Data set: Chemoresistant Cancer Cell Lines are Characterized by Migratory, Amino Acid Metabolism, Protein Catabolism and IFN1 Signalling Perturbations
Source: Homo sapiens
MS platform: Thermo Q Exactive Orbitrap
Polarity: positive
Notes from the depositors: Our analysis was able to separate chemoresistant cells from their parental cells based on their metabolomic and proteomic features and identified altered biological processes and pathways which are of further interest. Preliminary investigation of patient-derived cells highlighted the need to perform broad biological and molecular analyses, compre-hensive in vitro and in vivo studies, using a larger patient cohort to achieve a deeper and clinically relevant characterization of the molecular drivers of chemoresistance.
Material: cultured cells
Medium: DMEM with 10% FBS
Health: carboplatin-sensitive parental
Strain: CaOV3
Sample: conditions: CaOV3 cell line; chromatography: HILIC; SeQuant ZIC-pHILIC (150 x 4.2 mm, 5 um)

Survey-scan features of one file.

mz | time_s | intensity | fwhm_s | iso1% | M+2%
706.9444 | 819 | 1.6e6 | 7 | - | -
516.0289 | 819 | 1.6e6 | 8 | - | -
392.9990 | 819 | 1.4e6 | 19 | - | -
482.1373 | 819 | 1.2e6 | 15 | - | -
309.0172 | 819 | 4.3e6 | 23 | - | -
395.2149 | 820 | 2.4e6 | 48 | - | -
583.1848 | 820 | 1.6e6 | 5 | - | -
460.1556 | 821 | 6.4e6 | 23 | - | -
761.1912 | 821 | 4.2e6 | 16 | 51 | -
280.1424 | 821 | 3.6e6 | 6 | - | -
86.0959 | 821 | 3.0e6 | 9 | - | -
296.0716 | 821 | 2.8e6 | 14 | - | -
90.0551 | 821 | 1.8e6 | 8 | - | -
162.0761 | 821 | 1.4e6 | 15 | - | -
380.8759 | 822 | 1.2e6 | 14 | - | -
280.1177 | 823 | 6.0e6 | 24 | - | -
280.1333 | 823 | 4.3e6 | 24 | - | -
491.1798 | 823 | 4.2e6 | 21 | - | -
280.1516 | 823 | 2.8e6 | 9 | - | -
146.9745 | 823 | 1.9e6 | 5 | - | -
189.0873 | 824 | 7.2e6 | 14 | - | -
531.1937 | 824 | 4.3e6 | 11 | - | -
348.0654 | 824 | 4.3e6 | 14 | - | -
381.0998 | 824 | 3.7e6 | 12 | - | -
280.0508 | 825 | 3.0e6 | 6 | - | -
665.1188 | 826 | 6.4e6 | 25 | - | -
446.1599 | 826 | 2.6e6 | 15 | - | -
219.1336 | 827 | 1.9e6 | 25 | - | -
183.0860 | 827 | 1.6e6 | 7 | - | -
261.1177 | 829 | 5.6e6 | 18 | - | -
589.1974 | 829 | 2.5e6 | 7 | - | -
611.1794 | 829 | 2.3e6 | 10 | - | -
522.0415 | 829 | 1.8e6 | 6 | - | -
460.0415 | 829 | 3.7e6 | 16 | - | -
687.0996 | 829 | 2.2e6 | 25 | - | -
261.6056 | 829 | 2.2e6 | 10 | - | -
92.0583 | 829 | 1.3e6 | 27 | - | -
708.0784 | 830 | 4.2e6 | 17 | - | -
408.6435 | 830 | 4.2e6 | 9 | - | -
448.0570 | 830 | 3.3e6 | 14 | - | -
438.0590 | 830 | 3.0e6 | 19 | - | -
220.9567 | 830 | 1.6e6 | 9 | - | -
86.0967 | 831 | 7.1e6 | 19 | - | -
292.1026 | 831 | 4.8e6 | 16 | - | -
333.0983 | 831 | 4.2e6 | 15 | - | -
333.0628 | 831 | 3.5e6 | 25 | - | -
324.0560 | 831 | 3.3e6 | 14 | - | -
492.0213 | 831 | 2.4e6 | 12 | - | -
606.0229 | 831 | 1.8e6 | 7 | - | -
284.1064 | 832 | 4.8e6 | 13 | - | -
342.0664 | 833 | 7.2e6 | 13 | - | -
470.0389 | 833 | 6.6e6 | 16 | - | -
408.0377 | 833 | 5.8e6 | 11 | - | -
794.2958 | 833 | 5.0e6 | 8 | - | -
273.0942 | 833 | 3.7e6 | 14 | - | -
532.0395 | 833 | 3.5e6 | 14 | - | -
430.0207 | 833 | 2.2e6 | 8 | - | -
559.1779 | 833 | 1.8e6 | 5 | - | -
386.0561 | 834 | 6.2e6 | 16 | - | -
198.9747 | 834 | 4.6e6 | 17 | - | -
554.0206 | 834 | 2.7e6 | 18 | - | -
98.9845 | 835 | 5.2e6 | 18 | - | -
258.2256 | 835 | 5.2e6 | 5 | - | -
280.0666 | 835 | 4.9e6 | 26 | - | -
700.0031 | 835 | 2.8e6 | 12 | - | -
616.0208 | 835 | 2.5e6 | 11 | - | -
166.0623 | 835 | 2.3e6 | 20 | - | -
361.0590 | 835 | 2.1e6 | 15 | - | -
471.3741 | 835 | 1.4e6 | 33 | - | -
279.9707 | 836 | 2.3e6 | 7 | - | -
258.0016 | 837 | 7.3e6 | 5 | - | -
280.0419 | 837 | 4.5e6 | 6 | - | -
258.2104 | 837 | 3.5e6 | 5 | - | -
171.1130 | 837 | 1.8e6 | 21 | - | -
542.0682 | 837 | 1.5e6 | 8 | - | -
448.1749 | 838 | 3.0e6 | 12 | - | -
90.0550 | 838 | 1.8e6 | 8 | - | -
146.9744 | 838 | 1.6e6 | 5 | - | -
256.0228 | 839 | 2.7e6 | 11 | - | -
311.0328 | 839 | 1.9e6 | 14 | - | -
365.2031 | 839 | 5.8e6 | 12 | - | -
185.0769 | 839 | 2.8e6 | 15 | - | -
792.0613 | 839 | 1.6e6 | 5 | - | -
191.1029 | 839 | 1.6e6 | 14 | - | -
145.9797 | 839 | 1.5e6 | 24 | - | -
370.0123 | 839 | 1.2e6 | 17 | - | -
123.0554 | 840 | 4.2e6 | 30 | - | -
462.1715 | 840 | 3.8e6 | 17 | - | -
188.1759 | 840 | 2.0e6 | 48 | - | -
224.1282 | 840 | 2.0e6 | 46 | - | -
182.0815 | 840 | 1.4e6 | 14 | - | -
168.0769 | 841 | 1.7e6 | 15 | - | -
132.9649 | 841 | 1.4e6 | 15 | - | -
165.0757 | 841 | 1.4e6 | 9 | - | -
200.1132 | 841 | 1.3e6 | 8 | - | -
227.0505 | 842 | 4.9e6 | 15 | - | -
208.9386 | 842 | 2.7e6 | 27 | - | -
121.9664 | 842 | 2.2e6 | 24 | - | -
204.0869 | 842 | 1.8e6 | 8 | - | -
395.0147 | 842 | 1.3e6 | 5 | - | -
